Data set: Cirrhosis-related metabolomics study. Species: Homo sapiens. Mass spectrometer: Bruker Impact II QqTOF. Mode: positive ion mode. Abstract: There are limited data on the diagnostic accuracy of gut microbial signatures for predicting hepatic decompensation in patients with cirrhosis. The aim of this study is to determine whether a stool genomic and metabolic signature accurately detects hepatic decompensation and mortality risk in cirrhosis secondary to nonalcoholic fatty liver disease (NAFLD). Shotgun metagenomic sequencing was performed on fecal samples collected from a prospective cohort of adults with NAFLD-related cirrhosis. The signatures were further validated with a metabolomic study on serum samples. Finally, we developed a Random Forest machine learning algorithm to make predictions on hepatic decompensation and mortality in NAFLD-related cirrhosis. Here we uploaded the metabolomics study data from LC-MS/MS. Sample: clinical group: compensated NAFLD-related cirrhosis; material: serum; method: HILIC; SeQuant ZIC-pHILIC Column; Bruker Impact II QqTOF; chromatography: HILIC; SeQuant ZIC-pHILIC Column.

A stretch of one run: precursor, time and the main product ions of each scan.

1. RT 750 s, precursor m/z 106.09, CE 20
#1 81.05 100

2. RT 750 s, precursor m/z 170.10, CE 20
#1 68.05 8
#2 83.06 15
#3 95.06 24
#4 96.07 100
#5 97.08 17
#6 109.08 34
#7 124.09 33
#8 126.11 21
#9 170.10 40

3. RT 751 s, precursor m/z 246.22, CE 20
#1 67.06 20
#2 246.21 100

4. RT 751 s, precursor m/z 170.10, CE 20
#1 68.05 7
#2 83.06 11
#3 95.06 30
#4 96.07 100
#5 97.08 20
#6 109.08 39
#7 124.09 34
#8 125.08 9
#9 126.11 18
#10 170.10 41

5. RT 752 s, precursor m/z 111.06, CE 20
#1 82.06 75
#2 83.06 100
#3 95.06 57
#4 111.06 74

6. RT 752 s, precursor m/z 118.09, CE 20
#1 118.09 100

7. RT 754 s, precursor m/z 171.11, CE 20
#1 68.05 7
#2 81.05 6
#3 83.06 15
#4 95.06 28
#5 96.07 100
#6 97.08 20
#7 109.08 34
#8 124.09 28
#9 125.08 7
#10 126.11 20

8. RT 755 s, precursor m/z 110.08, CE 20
#1 82.06 100
#2 83.06 62

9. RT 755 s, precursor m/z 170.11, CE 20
#1 68.05 10
#2 83.06 14
#3 95.06 34
#4 96.07 100
#5 97.08 15
#6 109.08 40
#7 124.09 29
#8 126.11 12
#9 170.10 49

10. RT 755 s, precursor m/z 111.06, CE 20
#1 82.06 87
#2 83.06 100
#3 111.06 76

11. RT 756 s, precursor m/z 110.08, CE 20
#1 82.06 100
#2 83.06 62
#3 110.08 64

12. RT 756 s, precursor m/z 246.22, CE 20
#1 88.08 26
#2 106.09 21
#3 246.21 100

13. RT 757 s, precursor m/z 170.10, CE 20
#1 68.05 8
#2 83.06 11
#3 95.06 28
#4 96.07 100
#5 97.08 22
#6 109.08 41
#7 124.09 32
#8 125.08 9
#9 126.11 17
#10 170.10 51

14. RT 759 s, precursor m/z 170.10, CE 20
#1 68.05 6
#2 83.06 13
#3 95.06 23
#4 96.07 100
#5 97.08 21
#6 109.08 39
#7 124.09 25
#8 125.07 5
#9 126.11 16
#10 170.10 43

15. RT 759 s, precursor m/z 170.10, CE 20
#1 68.05 6
#2 81.05 5
#3 83.06 7
#4 95.06 23
#5 96.07 100
#6 97.08 22
#7 109.08 43
#8 124.09 20
#9 125.08 7
#10 126.11 20
#11 170.10 46

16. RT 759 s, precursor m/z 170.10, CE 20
#1 68.05 8
#2 81.05 5
#3 83.06 11
#4 95.06 30
#5 96.07 100
#6 97.08 24
#7 109.08 32
#8 124.09 23
#9 126.11 14
#10 170.10 42

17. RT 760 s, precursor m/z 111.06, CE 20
#1 82.06 100
#2 83.06 91
#3 111.06 97

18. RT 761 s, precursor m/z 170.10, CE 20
#1 68.05 9
#2 81.05 9
#3 83.07 12
#4 95.06 33
#5 96.07 100
#6 97.08 19
#7 109.08 35
#8 124.09 35
#9 125.08 6
#10 126.11 25
#11 170.10 40

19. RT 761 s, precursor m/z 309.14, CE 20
#1 97.03 73
#2 130.06 89
#3 208.07 48
#4 273.11 100
#5 291.13 68
#6 295.18 81
#7 309.14 41

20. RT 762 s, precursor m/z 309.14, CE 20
#1 97.03 16
#2 130.06 17
#3 208.06 13
#4 223.12 13
#5 225.09 12
#6 273.11 23
#7 291.12 24
#8 295.18 100
#9 296.18 15

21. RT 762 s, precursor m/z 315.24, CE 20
#1 93.07 14
#2 135.12 17
#3 193.13 26
#4 259.18 17
#5 315.24 100

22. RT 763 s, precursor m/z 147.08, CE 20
#1 84.05 100
#2 130.05 44

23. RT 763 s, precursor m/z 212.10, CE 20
#1 212.10 100

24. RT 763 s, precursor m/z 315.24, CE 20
#1 93.07 16
#2 135.12 14
#3 193.13 37
#4 259.18 13
#5 313.23 16
#6 315.24 100

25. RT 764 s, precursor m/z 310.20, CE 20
#1 130.06 6
#2 223.12 8
#3 273.11 6
#4 295.18 100
#5 296.18 24

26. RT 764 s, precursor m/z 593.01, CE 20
#1 133.03 67
#2 231.00 29
#3 248.03 100
#4 363.02 61

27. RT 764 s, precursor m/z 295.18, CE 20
#1 295.18 100

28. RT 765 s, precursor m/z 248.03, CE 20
#1 88.08 15
#2 116.01 54
#3 133.03 100
#4 228.20 15
#5 246.21 67

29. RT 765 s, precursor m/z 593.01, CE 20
#1 133.03 71
#2 231.00 28
#3 248.03 100
#4 363.02 71

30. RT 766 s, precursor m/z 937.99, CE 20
#1 478.02 41
#2 593.02 100
#3 595.01 32
#4 708.01 77
